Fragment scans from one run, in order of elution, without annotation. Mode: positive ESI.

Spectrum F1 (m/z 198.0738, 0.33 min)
105.033 / 10%, 106.063 / 27%, 107.034 / 11%, 108.043 / 6%, 118.064 / 6%, 134.022 / 5%, 134.058 / 63%, 135.030 / 100%, 135.061 / 5%, 136.036 / 15%, 152.068 / 12%, 153.041 / 47%, 154.045 / 5%, 162.053 / 44%, 163.054 / 5%, 180.064 / 44%, 198.072 / 7%

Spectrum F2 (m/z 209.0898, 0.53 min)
120.042 / 30%, 120.079 / 73%, 132.078 / 6%, 133.051 / 10%, 134.024 / 6%, 135.030 / 10%, 148.038 / 21%, 148.073 / 79%, 153.040 / 6%, 158.057 / 5%, 176.070 / 100%, 194.079 / 10%

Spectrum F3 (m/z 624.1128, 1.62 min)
540.005 / 10%, 622.029 / 100%

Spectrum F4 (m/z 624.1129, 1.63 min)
477.989 / 4%, 540.006 / 10%, 622.029 / 100%

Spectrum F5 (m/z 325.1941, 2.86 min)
124.075 / 11%, 136.111 / 5%, 160.075 / 22%, 161.077 / 4%, 172.076 / 16%, 174.088 / 4%, 184.074 / 7%, 185.079 / 5%, 186.092 / 3%, 188.069 / 3%, 189.077 / 5%, 198.091 / 3%, 212.101 / 4%, 226.127 / 3%, 251.119 / 3%, 252.125 / 4%, 253.140 / 7%, 264.146 / 4%, 279.152 / 7%, 297.201 / 4%, 307.185 / 33%, 308.185 / 7%, 325.194 / 100%

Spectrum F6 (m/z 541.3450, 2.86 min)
112.112 / 6%, 129.139 / 20%, 151.073 / 7%, 191.070 / 76%, 192.073 / 6%, 247.151 / 6%, 248.132 / 19%, 303.174 / 9%, 319.205 / 6%, 360.228 / 5%, 362.248 / 12%, 377.260 / 35%, 378.257 / 7%, 524.315 / 5%, 541.344 / 100%

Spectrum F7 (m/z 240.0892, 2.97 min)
106.066 / 13%, 107.035 / 7%, 134.059 / 22%, 135.032 / 67%, 136.047 / 5%, 153.041 / 30%, 162.056 / 100%, 163.059 / 7%, 180.067 / 25%

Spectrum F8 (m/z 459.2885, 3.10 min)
89.060 / 13%, 124.078 / 11%, 133.086 / 16%, 138.091 / 84%, 139.096 / 8%, 168.067 / 10%, 177.113 / 4%, 281.097 / 9%, 286.075 / 32%, 287.080 / 4%, 299.107 / 99%, 300.113 / 16%, 301.110 / 4%, 303.101 / 16%, 304.086 / 45%, 305.091 / 7%, 317.118 / 100%, 318.120 / 21%, 319.100 / 5%, 321.115 / 19%, 322.122 / 5%

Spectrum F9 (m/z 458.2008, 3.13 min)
124.077 / 10%, 133.084 / 4%, 138.092 / 67%, 139.093 / 6%, 168.065 / 7%, 281.091 / 8%, 285.087 / 5%, 286.075 / 30%, 299.108 / 100%, 300.109 / 19%, 303.107 / 10%, 304.086 / 33%, 305.094 / 8%, 317.119 / 93%, 318.123 / 20%, 319.098 / 5%, 321.115 / 34%

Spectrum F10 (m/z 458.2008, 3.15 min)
108.047 / 5%, 124.077 / 11%, 138.092 / 74%, 139.095 / 9%, 168.067 / 9%, 226.052 / 5%, 244.062 / 6%, 281.097 / 11%, 286.077 / 24%, 287.078 / 5%, 299.108 / 100%, 300.111 / 19%, 301.087 / 7%, 303.103 / 15%, 304.087 / 30%, 317.119 / 93%, 318.119 / 19%, 321.115 / 20%

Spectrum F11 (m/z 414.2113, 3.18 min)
108.044 / 6%, 124.076 / 11%, 138.091 / 61%, 168.065 / 6%, 200.074 / 14%, 255.117 / 29%, 256.122 / 6%, 260.095 / 37%, 261.103 / 6%, 273.128 / 100%, 274.129 / 19%, 275.109 / 6%, 277.123 / 18%, 397.104 / 5%

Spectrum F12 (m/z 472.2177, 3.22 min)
138.093 / 11%, 182.083 / 5%, 281.098 / 5%, 299.108 / 68%, 300.112 / 14%, 317.119 / 100%, 318.122 / 20%, 335.128 / 7%

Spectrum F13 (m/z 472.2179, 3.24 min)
138.090 / 8%, 299.107 / 63%, 300.110 / 15%, 317.119 / 100%, 318.123 / 23%, 335.131 / 13%

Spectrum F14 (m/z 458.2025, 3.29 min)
84.082 / 5%, 124.078 / 12%, 138.093 / 76%, 139.095 / 8%, 168.066 / 12%, 281.098 / 9%, 286.078 / 20%, 299.109 / 80%, 300.110 / 16%, 301.089 / 5%, 303.104 / 15%, 304.088 / 39%, 305.091 / 8%, 317.120 / 100%, 318.122 / 21%, 319.099 / 4%, 319.124 / 4%, 321.115 / 35%, 322.121 / 5%, 415.305 / 6%, 458.204 / 4%

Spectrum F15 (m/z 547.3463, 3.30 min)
87.046 / 5%, 89.060 / 64%, 133.087 / 100%, 177.115 / 24%

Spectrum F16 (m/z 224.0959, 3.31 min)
80.050 / 7%, 108.045 / 42%, 110.062 / 5%, 136.040 / 100%, 137.044 / 7%, 178.089 / 4%, 206.086 / 42%

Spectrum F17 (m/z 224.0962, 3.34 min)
80.050 / 5%, 108.045 / 34%, 110.061 / 7%, 136.041 / 100%, 150.094 / 5%, 206.086 / 35%

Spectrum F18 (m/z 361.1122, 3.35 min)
134.062 / 6%, 162.058 / 100%, 163.061 / 10%, 180.068 / 64%, 181.074 / 6%

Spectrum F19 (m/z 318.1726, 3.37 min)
107.053 / 6%, 123.048 / 8%, 161.068 / 8%, 165.055 / 6%, 171.090 / 7%, 181.040 / 7%, 189.048 / 10%, 199.091 / 7%, 207.055 / 12%, 211.090 / 10%, 227.086 / 24%, 233.076 / 10%, 239.081 / 12%, 241.066 / 9%, 251.084 / 13%, 255.083 / 65%, 256.089 / 8%, 283.078 / 100%, 284.081 / 18%, 301.087 / 55%, 302.090 / 15%, 315.666 / 21%, 316.163 / 7%

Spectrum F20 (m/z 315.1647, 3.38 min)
89.060 / 6%, 123.047 / 7%, 136.041 / 7%, 139.050 / 6%, 145.019 / 12%, 152.063 / 9%, 160.060 / 6%, 161.067 / 28%, 163.030 / 23%, 164.036 / 7%, 174.078 / 12%, 181.043 / 8%, 183.079 / 16%, 189.044 / 27%, 196.089 / 21%, 207.057 / 41%, 218.102 / 21%, 227.108 / 8%, 233.076 / 34%, 234.078 / 9%, 239.086 / 6%, 240.116 / 10%, 249.121 / 6%, 251.086 / 62%, 255.082 / 15%, 259.093 / 9%, 271.135 / 17%, 277.102 / 36%, 283.079 / 19%, 293.151 / 37%, 301.089 / 10%, 303.118 / 12%, 315.165 / 100%

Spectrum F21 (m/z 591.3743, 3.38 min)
87.046 / 5%, 89.061 / 68%, 131.072 / 9%, 133.087 / 100%, 134.093 / 6%, 177.116 / 42%, 178.121 / 4%, 221.144 / 5%

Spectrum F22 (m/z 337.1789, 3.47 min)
89.060 / 11%, 124.077 / 19%, 136.079 / 53%, 145.019 / 10%, 161.065 / 15%, 163.031 / 13%, 164.074 / 85%, 165.076 / 13%, 181.043 / 11%, 182.085 / 22%, 183.083 / 13%, 196.091 / 14%, 207.058 / 36%, 218.104 / 9%, 225.073 / 16%, 233.078 / 26%, 240.119 / 19%, 249.123 / 11%, 251.087 / 25%, 277.104 / 37%, 293.151 / 15%, 315.166 / 37%, 321.131 / 16%, 337.177 / 100%

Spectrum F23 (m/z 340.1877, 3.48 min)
163.032 / 63%, 164.073 / 60%, 165.078 / 100%, 325.090 / 41%, 337.683 / 75%

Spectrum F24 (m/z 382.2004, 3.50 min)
207.058 / 19%, 233.075 / 26%, 347.114 / 20%, 375.208 / 19%, 379.694 / 23%, 382.200 / 100%

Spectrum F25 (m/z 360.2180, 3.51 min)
89.062 / 22%, 133.088 / 49%, 145.019 / 22%, 148.063 / 18%, 161.070 / 44%, 163.030 / 21%, 174.076 / 52%, 177.117 / 21%, 181.044 / 19%, 183.080 / 32%, 189.048 / 40%, 196.091 / 26%, 205.096 / 22%, 207.059 / 75%, 218.109 / 25%, 219.107 / 15%, 225.076 / 17%, 227.108 / 26%, 233.077 / 69%, 240.116 / 37%, 249.124 / 19%, 251.087 / 91%, 252.101 / 15%, 262.139 / 16%, 277.103 / 69%, 278.109 / 16%, 293.150 / 28%, 303.122 / 24%, 315.166 / 59%, 315.666 / 19%, 321.128 / 33%, 337.178 / 100%, 337.684 / 39%

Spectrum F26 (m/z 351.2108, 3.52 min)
89.061 / 100%, 133.088 / 80%, 144.078 / 35%, 177.117 / 29%, 303.151 / 16%

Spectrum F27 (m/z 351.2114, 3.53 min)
89.061 / 100%, 133.090 / 68%, 177.117 / 46%, 331.184 / 30%

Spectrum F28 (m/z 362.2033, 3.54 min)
207.058 / 16%, 233.077 / 13%, 251.089 / 14%, 362.203 / 100%

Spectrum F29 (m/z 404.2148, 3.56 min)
89.061 / 4%, 145.025 / 3%, 207.060 / 4%, 233.077 / 4%, 251.088 / 3%, 277.105 / 5%, 347.177 / 5%, 391.209 / 4%, 393.222 / 6%, 401.208 / 11%, 401.707 / 21%, 404.214 / 100%

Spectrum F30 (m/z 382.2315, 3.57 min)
87.046 / 32%, 89.060 / 47%, 99.046 / 27%, 111.041 / 30%, 133.087 / 53%, 163.038 / 53%, 166.092 / 27%, 174.074 / 31%, 177.117 / 33%, 189.044 / 53%, 196.092 / 54%, 207.060 / 49%, 218.105 / 30%, 233.075 / 65%, 240.117 / 38%, 251.092 / 100%, 271.140 / 31%, 277.107 / 45%, 315.168 / 29%, 321.130 / 49%, 337.178 / 38%, 347.152 / 28%, 359.192 / 37%, 359.696 / 43%

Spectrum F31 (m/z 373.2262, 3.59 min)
87.047 / 20%, 89.061 / 86%, 124.078 / 13%, 133.089 / 100%, 134.092 / 12%, 170.065 / 15%, 177.116 / 54%, 303.148 / 13%, 331.186 / 15%, 355.967 / 11%

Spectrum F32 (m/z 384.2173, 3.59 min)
89.060 / 11%, 163.033 / 3%, 177.118 / 4%, 196.090 / 3%, 207.057 / 5%, 233.075 / 6%, 251.087 / 7%, 277.102 / 7%, 321.135 / 3%, 338.177 / 3%, 349.134 / 5%, 359.695 / 3%, 381.211 / 8%, 381.712 / 9%, 382.207 / 4%, 384.217 / 100%

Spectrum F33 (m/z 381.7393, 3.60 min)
89.060 / 33%, 133.087 / 58%, 161.068 / 62%, 163.032 / 32%, 174.077 / 36%, 181.040 / 23%, 183.081 / 53%, 189.046 / 32%, 196.092 / 37%, 207.060 / 92%, 218.104 / 60%, 227.112 / 41%, 233.075 / 37%, 240.120 / 68%, 249.126 / 30%, 251.086 / 73%, 253.086 / 23%, 262.131 / 37%, 277.109 / 100%, 284.150 / 24%, 321.134 / 51%, 337.178 / 22%, 347.148 / 30%, 359.192 / 83%, 359.693 / 28%, 365.158 / 25%

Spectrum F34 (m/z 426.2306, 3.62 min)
89.063 / 7%, 207.062 / 4%, 251.084 / 4%, 331.179 / 4%, 347.168 / 3%, 375.208 / 4%, 391.205 / 4%, 394.191 / 7%, 423.220 / 17%, 423.725 / 10%, 426.230 / 100%

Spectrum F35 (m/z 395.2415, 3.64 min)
73.029 / 6%, 87.046 / 9%, 89.062 / 100%, 102.070 / 15%, 124.084 / 11%, 133.089 / 90%, 144.079 / 16%, 177.116 / 36%, 178.119 / 12%, 180.106 / 9%, 217.112 / 13%, 221.141 / 10%, 261.137 / 7%, 287.154 / 9%, 375.214 / 11%, 391.206 / 9%

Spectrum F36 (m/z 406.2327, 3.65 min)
89.062 / 4%, 133.090 / 3%, 144.082 / 1%, 145.020 / 1%, 161.069 / 1%, 163.032 / 1%, 174.078 / 3%, 177.117 / 4%, 183.084 / 1%, 189.044 / 1%, 196.092 / 2%, 207.061 / 2%, 218.106 / 3%, 233.077 / 4%, 240.121 / 2%, 251.089 / 4%, 252.094 / 1%, 262.140 / 1%, 277.100 / 3%, 278.112 / 1%, 303.122 / 1%, 321.134 / 1%, 331.192 / 1%, 365.162 / 1%, 371.078 / 1%, 381.210 / 2%, 381.710 / 4%, 403.224 / 8%, 403.725 / 15%, 404.225 / 6%, 406.233 / 100%

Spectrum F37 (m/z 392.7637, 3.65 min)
58.043 / 14%, 89.061 / 85%, 102.070 / 13%, 120.082 / 13%, 124.082 / 18%, 133.088 / 100%, 144.080 / 21%, 177.117 / 25%, 180.106 / 23%, 271.127 / 16%

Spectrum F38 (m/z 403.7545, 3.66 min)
89.061 / 56%, 133.089 / 46%, 144.078 / 20%, 161.068 / 26%, 163.032 / 21%, 177.114 / 27%, 180.111 / 14%, 183.084 / 21%, 189.048 / 34%, 196.091 / 35%, 205.100 / 14%, 207.060 / 51%, 218.106 / 19%, 233.075 / 70%, 240.119 / 25%, 251.087 / 57%, 262.134 / 38%, 277.107 / 100%, 315.164 / 15%, 321.130 / 22%, 359.194 / 15%, 365.160 / 25%, 381.206 / 69%, 381.712 / 30%

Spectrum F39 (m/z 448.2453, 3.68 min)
89.060 / 3%, 277.106 / 2%, 347.178 / 3%, 412.121 / 3%, 423.225 / 3%, 435.238 / 2%, 437.252 / 5%, 445.237 / 14%, 445.736 / 13%, 446.237 / 5%, 446.336 / 4%, 448.246 / 100%

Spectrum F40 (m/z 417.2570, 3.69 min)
58.044 / 7%, 73.031 / 5%, 87.046 / 10%, 89.062 / 93%, 90.065 / 4%, 102.071 / 9%, 124.083 / 11%, 131.073 / 4%, 133.090 / 100%, 134.095 / 7%, 144.080 / 24%, 155.106 / 4%, 166.096 / 7%, 175.101 / 5%, 177.117 / 44%, 178.125 / 9%, 217.109 / 7%, 221.147 / 15%, 261.139 / 6%, 331.187 / 5%, 347.180 / 7%, 375.217 / 6%, 391.211 / 10%, 393.224 / 6%

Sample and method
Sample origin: Homo sapiens
Acquired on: impact
Run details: treatment: surgery (ileocolonic resection or colectomy); material: feces; clinical group: ulcerative colitis
Dataset: SEED Grants - IBD Fecal
Tags: GNPS, IBD, Fecal, Metabolomics
Repository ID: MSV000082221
